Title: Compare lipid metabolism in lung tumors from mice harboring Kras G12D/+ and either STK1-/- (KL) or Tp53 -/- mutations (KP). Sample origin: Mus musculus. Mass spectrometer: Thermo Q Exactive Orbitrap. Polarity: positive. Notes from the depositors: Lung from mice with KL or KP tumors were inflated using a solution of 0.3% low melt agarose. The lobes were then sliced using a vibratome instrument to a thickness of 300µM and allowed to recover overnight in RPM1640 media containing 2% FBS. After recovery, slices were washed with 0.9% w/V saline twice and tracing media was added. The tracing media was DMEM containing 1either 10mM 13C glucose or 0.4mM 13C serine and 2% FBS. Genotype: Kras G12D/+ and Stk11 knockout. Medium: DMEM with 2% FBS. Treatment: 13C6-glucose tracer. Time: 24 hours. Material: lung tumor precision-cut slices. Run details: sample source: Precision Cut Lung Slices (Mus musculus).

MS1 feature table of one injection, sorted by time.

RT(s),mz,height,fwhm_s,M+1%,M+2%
770,1550.210,5.2e6,6,86,49
770,1540.166,3.2e6,11,108,102
770,1599.214,1.1e6,6,-,-
771,799.631,9.3e6,5,-,-
771,637.550,8.6e6,6,39,10
771,846.637,3.2e6,5,-,-
771,1600.223,2.2e6,8,-,-
771,1498.120,1.5e6,6,93,99
771,805.673,9.3e6,6,-,-
771,757.585,8.8e6,6,36,23
771,617.514,6.5e6,5,43,11
771,1584.233,3.9e6,6,91,59
771,808.683,2.6e6,6,-,-
771,702.321,2.5e6,5,33,-
771,735.608,2.0e6,6,-,-
771,816.710,1.7e6,4,-,-
771,602.513,1.7e6,6,-,-
771,603.517,1.1e6,3,-,-
771,716.523,9.2e5,5,-,-
771,851.635,8.9e5,8,-,-
772,803.666,9.2e6,6,-,-
772,801.659,8.6e6,6,-,-
772,804.670,8.5e6,5,-,-
772,799.653,5.5e6,6,-,-
772,605.550,3.4e6,8,53,-
772,809.686,3.3e6,6,54,-
772,711.566,2.3e6,8,-,-
772,1523.181,2.2e6,8,-,-
772,620.524,2.0e6,6,-,-
772,1566.183,2.0e6,5,99,64
772,817.712,1.9e6,5,-,-
772,756.602,8.9e5,3,-,-
772,798.650,5.7e6,5,-,-
772,1534.177,5.0e6,4,82,48
772,815.707,1.8e6,6,-,-
772,1492.129,1.7e6,4,96,66
772,1524.135,1.6e6,4,92,39
772,819.720,1.4e6,5,54,66
772,1548.193,1.3e6,8,-,-
772,613.555,1.1e6,6,-,-
